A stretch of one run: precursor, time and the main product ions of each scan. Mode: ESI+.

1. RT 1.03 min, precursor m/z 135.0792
- vs (over 50%): 93.045 / 94.053
- s (15 to 50%): 135.079
- m (4 to 15%): 68.037 / 84.032
- w (up to 4%): 79.054 / 83.024

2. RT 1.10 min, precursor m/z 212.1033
- vs (over 50%): 166.098 / 212.105
- m (4 to 15%): 70.065 / 87.044 / 95.061 / 96.044 / 96.081 / 124.087 / 125.071 / 126.055 / 138.103 / 152.071 / 184.109 / 194.081 / 194.094 / 195.077
- w (up to 4%): 114.066 / 124.076

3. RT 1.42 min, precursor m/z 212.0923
- vs (over 50%): 87.044 / 126.055 / 212.089
- s (15 to 50%): 166.086 / 166.098
- m (4 to 15%): 70.065 / 83.049 / 84.081 / 98.060 / 125.071 / 138.092 / 138.103 / 140.070 / 152.070 / 152.081 / 166.050 / 194.081 / 195.077

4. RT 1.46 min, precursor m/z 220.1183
- vs (over 50%): 84.081 / 85.065 / 90.055 / 174.113 / 220.115
- s (15 to 50%): 72.044 / 95.060 / 102.091 / 107.049 / 114.066 / 150.092 / 184.097 / 202.108
- m (4 to 15%): 98.024 / 116.034 / 124.076 / 174.055 / 176.118

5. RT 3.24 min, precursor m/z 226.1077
- vs (over 50%): 180.101 / 226.106
- s (15 to 50%): 126.055 / 162.055
- m (4 to 15%): 55.054 / 69.070 / 70.065 / 112.051 / 125.047 / 138.090 / 140.070 / 208.061 / 208.093
- w (up to 4%): 79.054 / 84.080 / 110.096 / 122.059 / 152.070

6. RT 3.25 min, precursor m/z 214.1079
- vs (over 50%): 122.060 / 140.071 / 182.081 / 214.106
- s (15 to 50%): 94.065 / 98.060 / 108.081 / 136.076 / 154.086 / 168.103 / 196.097
- m (4 to 15%): 70.065 / 84.044 / 84.081 / 110.060 / 112.076 / 150.092 / 164.071

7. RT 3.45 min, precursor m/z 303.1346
- vs (over 50%): 195.092 / 285.123 / 303.131
- s (15 to 50%): 84.081
- m (4 to 15%): 70.065 / 72.081 / 86.096 / 98.096 / 112.112 / 130.086 / 144.102 / 158.118 / 182.084 / 206.084 / 207.091 / 225.103 / 239.119 / 267.112

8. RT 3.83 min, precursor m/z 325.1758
- vs (over 50%): 84.081 / 325.178
- s (15 to 50%): 126.055 / 130.086
- m (4 to 15%): 67.054 / 69.070 / 70.065 / 71.049 / 72.081 / 81.070 / 85.065 / 86.096 / 107.049 / 124.075 / 136.076 / 199.072 / 255.134 / 307.165

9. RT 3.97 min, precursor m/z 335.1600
- vs (over 50%): 70.065 / 84.081 / 148.076 / 166.086 / 194.081 / 335.164
- s (15 to 50%): 67.054 / 86.096 / 106.065 / 112.087 / 124.076 / 130.086 / 134.060 / 142.086 / 164.143 / 289.155 / 317.149
- m (4 to 15%): 128.071

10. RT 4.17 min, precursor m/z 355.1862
- vs (over 50%): 178.086 / 206.081 / 224.092 / 337.175
- s (15 to 50%): 70.065 / 84.081 / 86.096 / 122.096 / 141.070 / 150.091 / 184.112 / 261.022
- m (4 to 15%): 68.049 / 111.044 / 160.075 / 194.117 / 196.097 / 273.090

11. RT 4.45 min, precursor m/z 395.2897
- vs (over 50%): 72.081 / 377.280 / 395.294
- s (15 to 50%): 55.054 / 67.054 / 70.065 / 79.054 / 81.070 / 84.081 / 91.054 / 93.070 / 95.049 / 95.086 / 105.070 / 107.086 / 119.085 / 121.101
- m (4 to 15%): 359.269

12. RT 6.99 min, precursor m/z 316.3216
- vs (over 50%): 316.324
- s (15 to 50%): 88.076 / 106.086
- m (4 to 15%): 57.070 / 70.065 / 71.086 / 298.310
- w (up to 4%): 55.054 / 60.045 / 67.054 / 69.070 / 85.101 / 98.984 / 102.091 / 107.073 / 133.089 / 146.096 / 280.235

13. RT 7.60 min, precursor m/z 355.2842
- vs (over 50%): 57.070 / 71.086 / 81.070 / 95.085 / 355.287
- s (15 to 50%): 55.055 / 57.034 / 67.054 / 69.070 / 83.086 / 85.101 / 97.101 / 107.085 / 109.101 / 123.117 / 141.127 / 263.237 / 299.258

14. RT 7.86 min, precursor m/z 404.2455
- vs (over 50%): 389.222
- m (4 to 15%): 173.084 / 174.091 / 188.071 / 188.108 / 202.123 / 333.160 / 359.175 / 373.190 / 374.195
- w (up to 4%): 159.091 / 228.138

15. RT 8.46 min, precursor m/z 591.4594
- vs (over 50%): 591.459
- m (4 to 15%): 70.065 / 343.166
- w (up to 4%): 57.070 / 61.075 / 75.991 / 83.086 / 86.096 / 91.054 / 95.085 / 105.070 / 109.100 / 145.084 / 235.272 / 249.292 / 487.248

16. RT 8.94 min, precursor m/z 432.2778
- vs (over 50%): 151.075 / 417.253
- s (15 to 50%): 414.349
- m (4 to 15%): 105.070 / 122.073 / 123.080 / 150.068 / 186.078 / 191.107 / 201.115 / 202.123 / 216.102 / 373.191 / 387.206
- w (up to 4%): 95.086 / 173.083

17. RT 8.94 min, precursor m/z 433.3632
- vs (over 50%): 188.108 / 216.140 / 231.149 / 375.206
- s (15 to 50%): 173.083 / 188.094 / 202.123 / 203.118 / 333.160 / 377.222 / 418.257
- m (4 to 15%): 187.099 / 214.123 / 258.185 / 347.175 / 349.190 / 361.190 / 416.258

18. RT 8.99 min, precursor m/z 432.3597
- vs (over 50%): 417.253
- s (15 to 50%): 151.075 / 414.349
- m (4 to 15%): 150.068 / 186.078 / 188.108 / 201.115 / 202.123 / 216.104 / 216.140 / 373.191 / 375.206 / 387.206
- w (up to 4%): 105.070 / 173.084 / 191.106 / 231.149 / 361.190

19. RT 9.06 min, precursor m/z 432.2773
- vs (over 50%): 417.252
- s (15 to 50%): 105.069 / 151.075 / 414.347
- m (4 to 15%): 150.067 / 186.078 / 191.105 / 201.114 / 202.122 / 216.101 / 373.189 / 387.206
- w (up to 4%): 215.117

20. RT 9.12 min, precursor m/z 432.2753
- vs (over 50%): 417.251
- s (15 to 50%): 105.070 / 151.075 / 414.348
- m (4 to 15%): 106.065 / 122.096 / 150.067 / 186.078 / 201.114 / 202.122 / 216.101 / 373.189 / 387.205
- w (up to 4%): 107.085 / 119.086 / 121.064 / 191.106 / 401.222

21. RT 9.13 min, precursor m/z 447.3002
- vs (over 50%): 165.090 / 429.366
- s (15 to 50%): 164.083 / 166.094 / 428.363 / 447.297
- m (4 to 15%): 69.070 / 121.064 / 136.088 / 137.097 / 188.106 / 205.122 / 216.138 / 230.153 / 231.149
- w (up to 4%): 83.085 / 109.101 / 206.125

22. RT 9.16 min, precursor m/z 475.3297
- vs (over 50%): 258.184
- s (15 to 50%): 215.129 / 242.152
- m (4 to 15%): 214.123 / 228.137 / 243.159
- w (up to 4%): 188.106

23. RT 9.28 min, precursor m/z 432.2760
- vs (over 50%): 414.347 / 417.251
- s (15 to 50%): 151.075
- m (4 to 15%): 105.070 / 150.067 / 191.106 / 201.114 / 202.122 / 216.101 / 373.190 / 387.204
- w (up to 4%): 119.085 / 152.083 / 186.078 / 361.187

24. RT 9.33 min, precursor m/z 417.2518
- vs (over 50%): 417.251
- s (15 to 50%): 202.122
- m (4 to 15%): 151.966 / 173.083 / 201.114 / 214.818 / 278.060 / 289.276 / 311.825 / 324.137 / 373.187 / 387.206

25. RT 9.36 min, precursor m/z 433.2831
- vs (over 50%): 433.282
- s (15 to 50%): 188.106 / 203.118 / 216.138 / 231.149 / 375.205 / 418.254
- m (4 to 15%): 50.015 / 65.924 / 90.118 / 108.875 / 149.023 / 153.889 / 199.968 / 333.160

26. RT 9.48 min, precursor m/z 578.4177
- vs (over 50%): 578.418
- s (15 to 50%): 560.406
- m (4 to 15%): 54.085 / 60.044 / 69.070 / 81.069 / 95.086 / 120.840 / 152.164 / 164.799 / 508.668

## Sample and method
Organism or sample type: Mus musculus
Instrument: Q Exactive
Material: feces
Strain: C57BL/6J
Method: Q Exactive
Study: Hyperglycemic Gut Antibiotic Resilience
MassIVE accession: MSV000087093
